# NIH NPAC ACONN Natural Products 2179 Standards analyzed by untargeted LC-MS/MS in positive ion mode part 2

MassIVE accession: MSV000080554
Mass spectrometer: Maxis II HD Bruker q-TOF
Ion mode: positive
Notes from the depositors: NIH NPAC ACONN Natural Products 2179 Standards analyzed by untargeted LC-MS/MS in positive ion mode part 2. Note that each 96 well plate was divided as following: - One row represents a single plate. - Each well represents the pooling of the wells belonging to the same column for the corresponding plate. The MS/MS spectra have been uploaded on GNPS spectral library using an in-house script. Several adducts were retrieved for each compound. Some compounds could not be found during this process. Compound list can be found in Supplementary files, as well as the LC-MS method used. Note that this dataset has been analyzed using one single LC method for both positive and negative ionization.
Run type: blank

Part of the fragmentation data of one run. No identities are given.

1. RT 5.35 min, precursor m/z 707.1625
Product m/z, Relative intensity
73.047, 1
223.063, 1
225.045, 1
226.045, 1
227.034, 1
299.058, 1
301.061, 1
303.060, 1
356.069, 1
357.062, 1
358.070, 1
359.058, 1
363.027, 1
372.100, 1
373.104, 1
374.096, 1
433.084, 1
707.171, 100

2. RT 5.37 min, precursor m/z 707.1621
Product m/z, Relative intensity
73.043, 1
91.056, 1
92.056, 1
225.041, 2
227.041, 1
285.009, 1
286.012, 1
287.007, 1
289.008, 1
299.068, 1
300.062, 1
301.060, 1
355.074, 1
356.074, 1
357.071, 1
358.071, 1
359.065, 2
360.035, 1
373.099, 1
431.091, 1
449.123, 1
707.171, 100

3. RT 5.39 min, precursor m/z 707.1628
Product m/z, Relative intensity
107.967, 58
110.067, 35
164.092, 36
184.889, 69
203.077, 35
225.039, 77
227.043, 59
227.189, 46
236.140, 46
284.986, 35
285.032, 37
286.817, 35
287.121, 37
301.058, 95
306.207, 34
358.068, 57
361.031, 62
371.161, 100
374.117, 53
375.093, 42
431.088, 44
473.152, 38

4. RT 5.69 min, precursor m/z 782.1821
Product m/z, Relative intensity
91.054, 1
169.055, 1
225.059, 2
227.043, 2
285.008, 1
287.004, 2
288.004, 1
299.064, 1
300.058, 1
301.058, 2
302.060, 2
303.056, 1
356.073, 1
357.064, 2
358.065, 1
359.029, 1
361.030, 1
362.031, 1
373.098, 1
374.113, 1
376.093, 1
782.191, 100

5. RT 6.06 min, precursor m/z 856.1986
Product m/z, Relative intensity
73.044, 2
167.049, 2
225.047, 1
227.041, 1
287.001, 1
299.064, 3
300.065, 3
301.054, 3
302.056, 1
303.060, 1
355.068, 2
356.077, 1
357.066, 4
358.073, 3
359.065, 2
360.030, 2
361.030, 2
375.091, 2
431.092, 2
432.086, 1
448.120, 2
856.209, 100

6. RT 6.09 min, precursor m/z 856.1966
Product m/z, Relative intensity
91.056, 1
169.059, 1
224.067, 1
225.055, 1
226.047, 1
287.003, 1
298.079, 1
299.059, 2
301.062, 3
302.060, 2
355.070, 2
356.092, 1
357.062, 2
358.072, 2
359.023, 1
359.060, 2
361.014, 1
363.026, 1
372.089, 1
373.097, 3
431.090, 1
856.209, 100

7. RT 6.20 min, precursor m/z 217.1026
Product m/z, Relative intensity
80.940, 21
94.899, 10
134.919, 6
136.927, 14
143.933, 9
147.117, 15
152.953, 7
158.954, 20
174.124, 12
217.104, 100

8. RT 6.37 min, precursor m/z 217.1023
Product m/z, Relative intensity
80.947, 8
92.900, 6
94.896, 21
112.911, 5
118.966, 6
124.904, 8
133.926, 5
152.982, 5
153.936, 17
156.007, 9
156.968, 11
158.951, 10
172.960, 4
185.125, 11
217.103, 100

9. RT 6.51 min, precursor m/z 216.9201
Product m/z, Relative intensity
80.937, 59
92.948, 89
94.901, 100
123.929, 56
140.919, 71
154.967, 35

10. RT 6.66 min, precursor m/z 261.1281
Product m/z, Relative intensity
77.036, 5
92.949, 3
140.937, 5
142.947, 5
146.073, 6
147.081, 3
148.959, 3
152.984, 6
154.947, 13
154.982, 3
156.963, 9
164.944, 8
166.960, 4
170.996, 24
184.973, 3
194.009, 7
202.950, 4
205.012, 3
210.886, 5
245.159, 6
246.904, 7
261.132, 100

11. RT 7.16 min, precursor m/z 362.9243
Product m/z, Relative intensity
90.974, 73
103.130, 10
120.042, 10
137.923, 10
149.032, 10
153.959, 22
158.963, 93
164.959, 12
166.921, 10
166.936, 11
170.966, 8
226.951, 100
256.892, 9
265.100, 9
276.161, 12
280.872, 14
281.977, 8
286.227, 27
298.878, 16
307.998, 9
311.967, 10
318.143, 10

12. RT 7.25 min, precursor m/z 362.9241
Product m/z, Relative intensity
80.946, 7
90.975, 45
113.028, 17
137.911, 7
137.929, 9
152.951, 12
156.956, 10
158.963, 100
160.033, 14
167.938, 8
206.838, 12
226.912, 12
226.951, 86
254.864, 11
257.869, 8
270.889, 16
288.873, 11
295.093, 17
298.880, 16
316.890, 6
334.994, 7

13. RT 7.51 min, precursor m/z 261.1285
Product m/z, Relative intensity
79.020, 5
92.946, 6
95.045, 5
107.047, 6
118.089, 6
131.047, 5
133.064, 6
146.070, 4
154.943, 10
155.062, 6
171.994, 5
172.956, 10
174.945, 4
179.106, 4
192.873, 5
192.964, 5
194.012, 6
202.873, 5
205.122, 4
220.170, 5
228.894, 5
261.130, 100

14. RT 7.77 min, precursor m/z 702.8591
Product m/z, Relative intensity
90.976, 48
158.964, 50
226.952, 100
294.939, 11
362.926, 38
430.916, 21

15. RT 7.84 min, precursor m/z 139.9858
Product m/z, Relative intensity
70.942, 5
93.954, 11
95.009, 8
98.120, 5
104.014, 5
104.064, 7
114.951, 6
116.971, 100
117.978, 4
118.998, 4
126.967, 13
136.978, 5

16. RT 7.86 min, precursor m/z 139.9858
Product m/z, Relative intensity
70.950, 4
71.927, 6
76.996, 4
77.989, 6
79.023, 5
82.007, 7
85.939, 5
86.995, 5
88.984, 5
91.951, 5
93.956, 26
97.001, 17
116.900, 4
116.972, 100
117.986, 6
118.968, 4
118.997, 7
126.967, 14
133.970, 6

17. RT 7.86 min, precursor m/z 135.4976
Product m/z, Relative intensity
70.959, 7
71.927, 7
72.937, 8
73.936, 7
77.985, 20
79.021, 10
86.005, 28
86.992, 100
87.906, 9
90.946, 46
92.901, 7
92.990, 7
95.008, 62
95.999, 47
99.951, 15
100.944, 23
104.013, 35
105.934, 7
108.958, 19
116.005, 8
117.973, 6
126.966, 7

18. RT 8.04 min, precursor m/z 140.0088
Product m/z, Relative intensity
77.015, 10
78.995, 19
79.022, 14
80.991, 26
86.991, 12
87.992, 10
88.991, 20
90.988, 9
95.008, 17
97.005, 100
97.994, 16
99.003, 78
106.010, 11
107.962, 12
110.988, 10
113.022, 12
115.019, 24
118.005, 9
123.964, 15
124.963, 54
124.998, 18
136.946, 10

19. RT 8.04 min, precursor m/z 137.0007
Product m/z, Relative intensity
74.011, 4
76.998, 7
77.987, 30
86.003, 29
86.992, 72
90.946, 6
95.008, 100
95.998, 73
97.004, 6
102.953, 5
104.014, 43
105.017, 7
107.002, 7
108.001, 4
114.078, 4
116.007, 8
116.994, 5
125.010, 6

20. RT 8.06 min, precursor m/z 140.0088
Product m/z, Relative intensity
73.934, 7
76.961, 11
78.996, 56
80.989, 9
87.996, 10
88.989, 10
92.973, 10
92.989, 11
96.002, 13
97.007, 60
97.051, 10
99.002, 100
106.954, 19
108.989, 23
110.984, 7
112.036, 5
116.972, 7
118.997, 10
122.971, 17
124.963, 24
132.999, 9
135.939, 7

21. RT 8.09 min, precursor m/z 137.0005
Product m/z, Relative intensity
76.997, 10
77.985, 23
81.001, 4
86.002, 34
86.992, 70
91.098, 5
94.975, 5
95.009, 100
95.998, 56
97.002, 13
104.015, 60
107.003, 4
116.006, 20
118.948, 8
118.995, 4
125.010, 6

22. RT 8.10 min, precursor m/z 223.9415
Product m/z, Relative intensity
79.020, 37
90.945, 15
95.013, 10
108.956, 12
118.923, 25
119.000, 12
120.932, 13
133.963, 12
134.956, 100
135.927, 12
135.965, 11
136.931, 17
136.955, 13
138.950, 31
144.931, 11
150.950, 30
152.968, 76
153.953, 15
155.020, 24
155.954, 12
156.946, 14
213.960, 13

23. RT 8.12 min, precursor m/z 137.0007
Product m/z, Relative intensity
69.998, 6
77.970, 8
78.012, 5
86.003, 54
86.993, 100
87.925, 4
87.998, 7
95.009, 87
95.998, 74
97.003, 8
99.003, 16
101.011, 4
102.925, 6
102.948, 7
104.013, 51
116.007, 6
120.959, 5
125.007, 8
134.015, 4

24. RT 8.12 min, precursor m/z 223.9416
Product m/z, Relative intensity
72.937, 14
77.038, 12
77.886, 13
79.020, 27
100.944, 13
118.926, 28
118.999, 28
125.968, 18
132.002, 14
132.959, 15
134.956, 100
136.951, 25
137.928, 24
150.949, 17
152.966, 47
153.960, 23
154.949, 27
154.994, 19
168.960, 26
178.945, 16
179.953, 19
196.953, 22

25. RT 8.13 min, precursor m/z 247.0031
Product m/z, Relative intensity
90.903, 7
99.004, 4
106.990, 4
108.914, 5
109.977, 6
125.001, 29
125.970, 7
126.925, 6
140.996, 17
143.011, 53
143.982, 51
153.893, 22
157.009, 6
159.006, 100
168.916, 14
168.991, 45
171.905, 46
171.980, 8
186.928, 30
186.958, 4
187.001, 87
189.914, 10

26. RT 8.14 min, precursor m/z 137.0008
Product m/z, Relative intensity
76.995, 18
77.986, 29
78.013, 4
86.003, 43
86.992, 81
95.008, 90
95.998, 100
97.004, 16
99.005, 8
102.951, 9
104.013, 83
108.006, 7
116.005, 13
125.012, 10

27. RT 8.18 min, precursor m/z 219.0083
Product m/z, Relative intensity
78.996, 5
122.986, 8
134.956, 9
140.995, 14
143.982, 37
152.966, 11
158.953, 14
159.007, 100
159.041, 4
161.995, 6
200.997, 5

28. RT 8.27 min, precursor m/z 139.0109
Product m/z, Relative intensity
77.986, 4
78.996, 35
79.020, 14
88.008, 4
88.989, 12
92.982, 4
95.008, 16
97.008, 100
97.990, 5
98.997, 5
99.011, 5
104.015, 6
104.960, 4
115.017, 6
118.013, 10
122.969, 5
123.976, 9
125.956, 8

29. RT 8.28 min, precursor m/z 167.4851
Product m/z, Relative intensity
79.020, 20
90.947, 25
92.987, 18
97.008, 39
100.000, 40
101.998, 87
104.018, 17
108.015, 49
109.005, 35
111.000, 45
116.914, 19
120.979, 18
123.006, 16
123.992, 37
134.919, 16
134.956, 100
138.017, 24
141.014, 16
152.931, 27
152.966, 69
155.947, 17
157.013, 21

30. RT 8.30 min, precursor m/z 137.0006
Product m/z, Relative intensity
71.003, 9
77.986, 6
78.011, 25
79.023, 10
86.001, 16
86.993, 100
87.926, 17
87.996, 9
88.021, 8
91.987, 9
95.010, 60
95.971, 5
95.999, 40
97.009, 12
104.012, 28
105.015, 6
116.006, 47
134.977, 4

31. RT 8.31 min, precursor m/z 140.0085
Product m/z, Relative intensity
76.962, 15
78.995, 11
79.019, 12
80.994, 11
81.019, 19
88.918, 8
88.994, 17
90.978, 14
92.961, 11
97.007, 100
99.004, 35
106.949, 10
110.011, 15
116.962, 10
119.014, 17
122.969, 8
124.964, 30
125.006, 13
125.960, 14

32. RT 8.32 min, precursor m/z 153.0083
Product m/z, Relative intensity
78.011, 5
78.995, 30
79.018, 5
88.991, 10
90.948, 9
97.007, 100
98.947, 4
101.014, 7
104.993, 21
108.955, 4
108.990, 9
109.017, 6
110.022, 7
118.019, 6
122.969, 4
123.007, 14
139.003, 5
140.979, 15
141.014, 16
141.988, 20

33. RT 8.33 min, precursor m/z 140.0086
Product m/z, Relative intensity
78.996, 58
96.008, 17
97.008, 100
98.003, 20
98.956, 7
99.004, 36
101.997, 16
104.012, 11
108.995, 24
109.014, 16
121.991, 13
124.950, 16

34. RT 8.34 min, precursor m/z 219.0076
Product m/z, Relative intensity
97.008, 7
99.002, 8
108.957, 5
125.972, 8
134.954, 15
140.997, 12
143.927, 6
143.983, 50
150.950, 7
152.966, 13
159.006, 100
160.011, 4

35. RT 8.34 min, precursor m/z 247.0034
Product m/z, Relative intensity
90.902, 10
109.978, 10
125.003, 9
125.974, 10
139.002, 5
140.994, 21
143.012, 59
143.982, 42
153.892, 13
157.010, 8
159.006, 100
168.916, 14
168.990, 31
171.903, 25
171.980, 5
186.928, 33
187.001, 66

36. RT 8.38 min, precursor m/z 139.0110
Product m/z, Relative intensity
77.986, 6
78.994, 25
79.020, 17
86.004, 5
90.888, 5
90.995, 5
91.979, 5
95.009, 15
96.005, 11
97.007, 100
99.003, 7
104.019, 10
118.016, 9
120.989, 5
122.967, 7
123.977, 5

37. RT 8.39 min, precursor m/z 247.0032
Product m/z, Relative intensity
90.901, 5
97.004, 7
108.912, 13
125.000, 16
125.970, 11
140.995, 13
141.015, 10
143.011, 33
143.982, 20
153.894, 15
157.010, 8
159.006, 100
161.011, 6
168.914, 14
168.992, 26
171.904, 22
186.928, 28
187.001, 70
204.970, 6

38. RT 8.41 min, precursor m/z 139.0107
Product m/z, Relative intensity
77.986, 9
78.996, 82
79.020, 11
86.001, 8
87.928, 5
88.991, 22
89.988, 11
92.981, 7
95.007, 13
95.998, 10
97.006, 100
99.007, 8
104.958, 15
105.010, 9
109.018, 13
110.981, 6
115.014, 5
123.973, 5
125.972, 7
136.930, 5

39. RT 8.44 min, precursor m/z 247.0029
Product m/z, Relative intensity
90.903, 11
108.915, 7
125.001, 39
127.001, 5
137.002, 5
139.005, 6
140.996, 19
142.982, 7
143.011, 50
143.983, 39
153.894, 21
157.011, 11
159.007, 100
161.992, 5
168.919, 7
168.992, 47
171.904, 18
186.927, 36
187.001, 78
189.916, 7

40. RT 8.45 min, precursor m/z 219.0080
Product m/z, Relative intensity
97.009, 7
125.971, 9
134.957, 19
136.938, 6
140.998, 26
143.983, 35
150.952, 5
152.966, 13
158.953, 4
159.006, 100
166.024, 4
196.957, 7
200.998, 5
219.010, 17

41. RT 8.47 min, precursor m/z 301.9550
Product m/z, Relative intensity
90.949, 26
108.960, 16
118.922, 22
119.932, 12
120.957, 16
133.949, 38
134.957, 70
136.937, 27
137.010, 15
146.918, 16
150.948, 14
151.962, 36
152.966, 90
155.022, 14
161.959, 13
168.960, 20
169.966, 12
179.951, 13
196.954, 23
223.916, 26
223.945, 100
241.954, 23

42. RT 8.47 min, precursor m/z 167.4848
Product m/z, Relative intensity
78.997, 26
88.992, 18
92.993, 28
95.016, 23
97.010, 72
100.000, 100
101.999, 57
102.969, 21
108.015, 46
109.004, 69
114.987, 29
119.934, 25
123.985, 18
125.959, 17
134.955, 49
136.950, 19
137.930, 28
138.991, 18
141.013, 17
150.953, 36
155.021, 18
157.010, 44
